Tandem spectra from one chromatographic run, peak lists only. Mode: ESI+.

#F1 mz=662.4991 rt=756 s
(101.095, 23)
(117.089, 67)
(133.084, 25)
(136.061, 88)
(175.130, 42)
(233.169, 34)
(439.200, 26)
(551.320, 26)
(660.487, 66)
(662.501, 100)

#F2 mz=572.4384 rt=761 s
(89.059, 25)
(133.084, 24)
(185.191, 12)
(555.418, 24)
(556.408, 29)
(569.478, 11)
(569.518, 16)
(569.547, 17)
(570.498, 48)
(572.438, 100)

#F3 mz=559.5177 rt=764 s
(282.279, 3)
(283.269, 4)
(308.293, 1)
(310.311, 4)
(311.295, 5)
(312.297, 3)
(556.413, 1)
(556.533, 12)
(557.530, 8)
(559.518, 100)

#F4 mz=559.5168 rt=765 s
(281.293, 2)
(282.277, 4)
(283.264, 4)
(310.303, 4)
(311.296, 5)
(556.491, 4)
(556.532, 11)
(557.492, 3)
(557.545, 2)
(559.518, 100)

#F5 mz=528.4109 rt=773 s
(89.057, 13)
(133.085, 28)
(165.183, 8)
(283.263, 11)
(300.269, 8)
(511.387, 41)
(525.446, 8)
(525.523, 55)
(526.533, 95)
(528.412, 100)

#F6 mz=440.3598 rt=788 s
(89.058, 14)
(127.114, 9)
(133.087, 21)
(199.126, 9)
(239.155, 9)
(283.175, 35)
(421.352, 9)
(423.329, 88)
(424.336, 34)
(440.359, 100)

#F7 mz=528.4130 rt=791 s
(89.058, 17)
(133.088, 26)
(177.109, 15)
(283.255, 11)
(511.378, 44)
(525.520, 48)
(526.386, 10)
(526.477, 22)
(526.539, 94)
(528.412, 100)

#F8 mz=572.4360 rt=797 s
(89.061, 12)
(133.089, 14)
(282.279, 8)
(555.403, 14)
(569.499, 10)
(569.554, 15)
(570.426, 12)
(570.501, 24)
(570.563, 16)
(572.437, 100)

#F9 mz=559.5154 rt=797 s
(281.293, 3)
(282.280, 18)
(283.264, 3)
(298.348, 2)
(310.310, 16)
(311.297, 5)
(556.447, 3)
(556.537, 7)
(557.552, 3)
(559.516, 100)

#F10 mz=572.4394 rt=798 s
(89.058, 11)
(133.085, 12)
(555.404, 19)
(569.482, 15)
(569.546, 11)
(569.576, 8)
(570.450, 9)
(570.494, 16)
(570.554, 13)
(572.440, 100)

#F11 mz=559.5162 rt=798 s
(281.296, 4)
(282.279, 17)
(283.264, 4)
(310.309, 17)
(311.294, 5)
(312.294, 2)
(556.525, 7)
(557.424, 2)
(557.542, 5)
(559.516, 100)

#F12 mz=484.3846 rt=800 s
(89.062, 9)
(117.088, 6)
(133.085, 15)
(340.291, 7)
(467.359, 58)
(468.371, 13)
(481.528, 8)
(482.406, 11)
(482.470, 37)
(484.386, 100)

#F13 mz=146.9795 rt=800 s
(123.964, 100)
(133.956, 7)
(146.980, 53)

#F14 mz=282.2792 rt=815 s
(125.138, 7)
(153.126, 12)
(156.136, 5)
(197.112, 10)
(222.096, 4)
(240.267, 13)
(256.099, 7)
(261.891, 10)
(282.282, 100)

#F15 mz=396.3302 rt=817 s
(97.103, 8)
(130.160, 10)
(133.084, 34)
(184.078, 9)
(184.135, 9)
(377.335, 10)
(379.263, 10)
(379.309, 100)
(380.307, 17)
(396.327, 20)

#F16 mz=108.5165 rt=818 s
(98.950, 100)
(100.609, 61)

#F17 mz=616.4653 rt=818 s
(117.092, 15)
(133.087, 9)
(175.135, 9)
(413.977, 9)
(475.980, 9)
(599.450, 19)
(613.540, 18)
(613.592, 15)
(614.537, 23)
(616.462, 100)

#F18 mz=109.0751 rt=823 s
(98.946, 20)
(109.074, 100)

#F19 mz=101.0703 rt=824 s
(88.003, 7)
(101.070, 100)

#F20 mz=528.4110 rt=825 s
(89.058, 10)
(133.084, 11)
(177.116, 10)
(511.388, 52)
(512.364, 9)
(512.388, 10)
(525.527, 89)
(526.466, 13)
(526.532, 82)
(528.412, 100)

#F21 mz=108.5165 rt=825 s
(96.009, 100)
(96.758, 78)

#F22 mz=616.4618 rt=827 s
(89.061, 15)
(163.141, 9)
(477.995, 9)
(558.022, 11)
(599.431, 20)
(613.458, 13)
(613.536, 34)
(614.534, 26)
(614.602, 10)
(616.463, 100)

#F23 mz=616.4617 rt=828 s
(89.056, 15)
(177.118, 11)
(393.968, 10)
(455.977, 10)
(540.000, 10)
(599.427, 15)
(613.544, 31)
(614.482, 13)
(614.542, 40)
(616.462, 100)

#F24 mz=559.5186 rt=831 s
(281.296, 1)
(282.280, 5)
(283.261, 2)
(310.307, 4)
(311.295, 2)
(556.410, 1)
(556.485, 1)
(556.533, 6)
(557.528, 3)
(559.516, 100)

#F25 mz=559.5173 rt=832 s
(237.110, 1)
(281.294, 2)
(282.279, 8)
(310.308, 8)
(311.297, 3)
(556.447, 1)
(556.538, 5)
(557.497, 2)
(557.531, 2)
(559.518, 100)

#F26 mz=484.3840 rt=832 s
(89.057, 9)
(133.085, 11)
(467.357, 69)
(468.367, 4)
(468.404, 4)
(481.454, 9)
(481.525, 8)
(482.400, 8)
(482.473, 42)
(484.382, 100)

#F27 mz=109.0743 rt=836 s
(98.506, 12)
(109.075, 100)

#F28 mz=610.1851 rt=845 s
(239.095, 16)
(282.279, 22)
(285.011, 32)
(299.063, 22)
(310.309, 18)
(355.070, 60)
(356.072, 33)
(565.572, 36)
(608.579, 22)
(610.187, 100)

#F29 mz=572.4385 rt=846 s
(133.084, 11)
(282.275, 11)
(283.285, 14)
(555.410, 27)
(569.497, 9)
(569.554, 11)
(570.515, 15)
(570.556, 21)
(570.597, 9)
(572.439, 100)

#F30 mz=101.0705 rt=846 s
(100.050, 5)
(100.074, 18)
(100.997, 3)
(101.020, 3)
(101.070, 100)
(101.108, 14)

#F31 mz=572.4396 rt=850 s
(133.085, 17)
(141.168, 7)
(309.280, 7)
(371.229, 7)
(555.406, 10)
(556.411, 11)
(569.564, 20)
(570.487, 25)
(570.561, 16)
(572.437, 100)

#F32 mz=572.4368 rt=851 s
(89.057, 12)
(133.086, 10)
(312.324, 8)
(555.405, 21)
(556.485, 8)
(569.556, 16)
(570.477, 22)
(570.509, 20)
(570.568, 20)
(572.434, 100)

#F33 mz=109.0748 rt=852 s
(82.070, 5)
(109.075, 100)

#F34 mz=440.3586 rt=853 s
(85.103, 7)
(89.059, 10)
(133.086, 14)
(283.169, 9)
(421.348, 6)
(423.328, 100)
(424.338, 23)
(438.416, 7)
(438.480, 7)
(440.356, 65)

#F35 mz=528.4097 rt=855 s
(85.100, 6)
(89.054, 8)
(133.082, 7)
(511.390, 30)
(513.389, 5)
(525.358, 5)
(525.520, 43)
(526.426, 12)
(526.531, 78)
(528.411, 100)

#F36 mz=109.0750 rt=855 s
(105.012, 6)
(109.074, 100)

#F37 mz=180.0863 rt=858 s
(87.044, 22)
(122.037, 18)
(133.973, 22)
(138.100, 29)
(140.094, 39)
(162.085, 29)
(163.058, 38)
(163.091, 21)
(163.120, 18)
(180.090, 100)

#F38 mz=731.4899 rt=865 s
(184.073, 31)
(233.174, 40)
(339.288, 66)
(589.552, 27)
(663.462, 25)
(686.440, 62)
(687.441, 100)
(688.455, 43)
(728.493, 27)
(728.550, 28)

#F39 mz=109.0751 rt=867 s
(80.938, 4)
(96.075, 5)
(105.013, 5)
(109.076, 100)

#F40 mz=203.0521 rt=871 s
(85.030, 13)
(87.029, 11)
(121.052, 9)
(121.100, 7)
(126.054, 8)
(156.960, 10)
(159.086, 10)
(181.962, 12)
(186.103, 9)
(203.051, 100)

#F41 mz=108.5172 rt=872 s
(98.951, 100)
(106.012, 75)

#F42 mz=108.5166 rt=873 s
(98.007, 100)

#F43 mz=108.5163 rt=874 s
(80.939, 100)
(87.002, 94)
(98.951, 61)
(106.015, 76)

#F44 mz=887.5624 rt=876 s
(184.073, 55)
(283.018, 100)
(341.303, 17)
(605.544, 15)
(627.533, 67)
(628.535, 29)
(629.553, 58)
(630.555, 28)
(885.542, 32)
(887.562, 48)

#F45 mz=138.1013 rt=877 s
(80.948, 4)
(99.051, 4)
(110.071, 2)
(127.033, 2)
(138.100, 100)

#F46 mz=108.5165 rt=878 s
(80.926, 14)
(86.005, 39)
(87.003, 100)
(95.060, 19)
(96.011, 40)
(98.012, 55)
(98.952, 38)

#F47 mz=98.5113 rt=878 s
(74.936, 30)
(79.884, 32)
(86.988, 15)
(87.003, 100)
(87.061, 11)
(88.005, 75)
(96.008, 55)
(96.940, 21)
(97.007, 91)

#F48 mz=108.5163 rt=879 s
(81.033, 19)
(81.997, 21)
(86.005, 41)
(87.003, 75)
(96.009, 100)
(96.958, 21)
(97.007, 18)
(98.015, 70)
(106.014, 21)
(107.016, 33)

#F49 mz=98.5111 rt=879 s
(87.003, 82)
(88.004, 48)
(88.951, 13)
(92.947, 27)
(96.009, 98)
(97.008, 100)

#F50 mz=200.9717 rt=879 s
(139.960, 4)
(155.971, 23)
(156.977, 18)
(157.977, 10)
(158.061, 4)
(159.945, 7)
(174.997, 5)
(177.954, 31)
(182.963, 8)
(200.971, 100)

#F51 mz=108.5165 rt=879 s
(77.997, 8)
(87.003, 44)
(87.999, 8)
(89.009, 9)
(90.935, 9)
(94.010, 8)
(95.015, 13)
(96.007, 60)
(98.013, 100)
(104.015, 13)

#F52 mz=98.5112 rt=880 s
(77.997, 18)
(78.993, 9)
(83.996, 9)
(87.004, 55)
(88.007, 10)
(96.008, 100)
(97.008, 100)

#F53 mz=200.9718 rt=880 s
(114.947, 9)
(137.964, 12)
(155.974, 20)
(156.977, 7)
(159.948, 14)
(165.965, 6)
(175.960, 7)
(177.955, 41)
(182.959, 13)
(200.972, 100)

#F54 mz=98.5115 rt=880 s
(74.937, 5)
(87.003, 90)
(88.003, 17)
(89.949, 6)
(90.945, 6)
(96.009, 84)
(97.009, 100)

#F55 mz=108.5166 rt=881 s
(77.996, 7)
(86.007, 10)
(87.004, 98)
(90.945, 7)
(95.011, 28)
(96.008, 100)
(97.009, 15)
(98.013, 66)
(105.013, 15)
(106.014, 11)

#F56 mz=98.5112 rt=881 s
(87.003, 66)
(88.003, 30)
(88.024, 4)
(92.947, 5)
(95.011, 5)
(96.009, 83)
(97.008, 100)

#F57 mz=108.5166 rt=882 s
(77.998, 6)
(86.007, 14)
(87.003, 100)
(95.010, 9)
(96.008, 74)
(98.013, 46)
(105.013, 15)

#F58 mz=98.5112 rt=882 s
(77.997, 5)
(86.005, 5)
(87.003, 75)
(88.003, 26)
(90.946, 6)
(95.011, 7)
(96.008, 100)
(97.009, 64)

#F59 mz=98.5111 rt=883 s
(87.003, 100)
(88.004, 9)
(90.947, 6)
(95.011, 5)
(96.008, 94)
(97.009, 36)

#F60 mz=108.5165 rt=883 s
(77.997, 7)
(86.005, 12)
(87.003, 100)
(95.011, 10)
(96.008, 81)
(97.008, 7)
(98.013, 16)
(99.946, 5)
(105.014, 8)

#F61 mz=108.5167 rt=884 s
(77.999, 6)
(86.006, 26)
(87.003, 100)
(95.010, 15)
(96.008, 92)
(98.014, 12)
(105.013, 9)

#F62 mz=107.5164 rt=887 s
(77.998, 27)
(85.004, 29)
(85.946, 21)
(86.008, 43)
(95.009, 100)
(96.010, 61)
(97.026, 29)
(98.014, 24)
(104.036, 23)
(106.014, 25)

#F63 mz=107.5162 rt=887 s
(85.005, 19)
(86.005, 100)
(86.093, 9)
(90.943, 11)
(95.010, 70)
(95.030, 13)
(98.017, 16)

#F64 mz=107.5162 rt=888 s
(78.002, 28)
(86.008, 100)
(87.003, 41)
(95.013, 41)
(96.010, 52)
(99.029, 12)
(104.015, 31)
(105.012, 27)
(106.014, 28)

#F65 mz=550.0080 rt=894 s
(115.957, 41)
(133.970, 54)
(250.912, 21)
(518.996, 15)
(526.001, 19)
(526.995, 100)
(527.492, 38)
(527.992, 29)
(538.501, 23)
(545.958, 15)

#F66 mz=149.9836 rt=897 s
(90.054, 34)
(126.971, 100)
(128.023, 35)
(130.990, 39)
(131.971, 85)
(132.001, 52)
(136.990, 41)
(140.953, 100)
(144.981, 66)
(149.985, 77)

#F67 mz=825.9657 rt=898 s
(236.965, 7)
(247.934, 9)
(263.905, 7)
(337.908, 9)
(355.904, 9)
(469.924, 9)
(581.921, 13)
(693.946, 14)
(694.910, 7)
(825.969, 100)

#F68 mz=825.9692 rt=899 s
(263.898, 9)
(337.898, 15)
(411.935, 6)
(469.892, 5)
(561.934, 8)
(581.931, 7)
(676.013, 5)
(693.947, 11)
(695.952, 7)
(825.968, 100)

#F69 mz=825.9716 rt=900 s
(263.900, 6)
(337.894, 6)
(357.913, 5)
(449.917, 6)
(467.922, 6)
(469.911, 7)
(581.926, 12)
(693.935, 10)
(822.026, 5)
(825.965, 100)

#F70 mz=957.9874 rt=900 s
(265.939, 9)
(469.930, 9)
(489.940, 12)
(599.914, 10)
(713.961, 24)
(793.996, 11)
(825.962, 14)
(826.975, 12)
(933.508, 12)
(957.997, 100)

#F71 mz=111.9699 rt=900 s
(87.004, 99)
(88.005, 18)
(90.948, 23)
(96.009, 100)
(97.010, 28)
(98.008, 11)
(99.947, 18)
(100.946, 9)
(106.014, 20)
(108.955, 7)

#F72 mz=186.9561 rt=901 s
(114.970, 18)
(116.972, 19)
(135.948, 31)
(136.953, 70)
(145.927, 34)
(146.960, 19)
(153.955, 30)
(161.974, 17)
(163.940, 100)
(181.951, 68)

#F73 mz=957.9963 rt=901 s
(82.027, 11)
(362.919, 8)
(392.673, 10)
(448.931, 9)
(674.082, 9)
(713.968, 28)
(825.925, 9)
(825.968, 18)
(852.568, 10)
(957.991, 100)

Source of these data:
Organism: Homo sapiens
Acquired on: maXis
Sample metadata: a blank or control run
Extract: ethyl acetate and methanol
Material: sputum
Method: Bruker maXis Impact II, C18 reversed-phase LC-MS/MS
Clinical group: cystic fibrosis
Data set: Longitudinal CF Sputum Samples
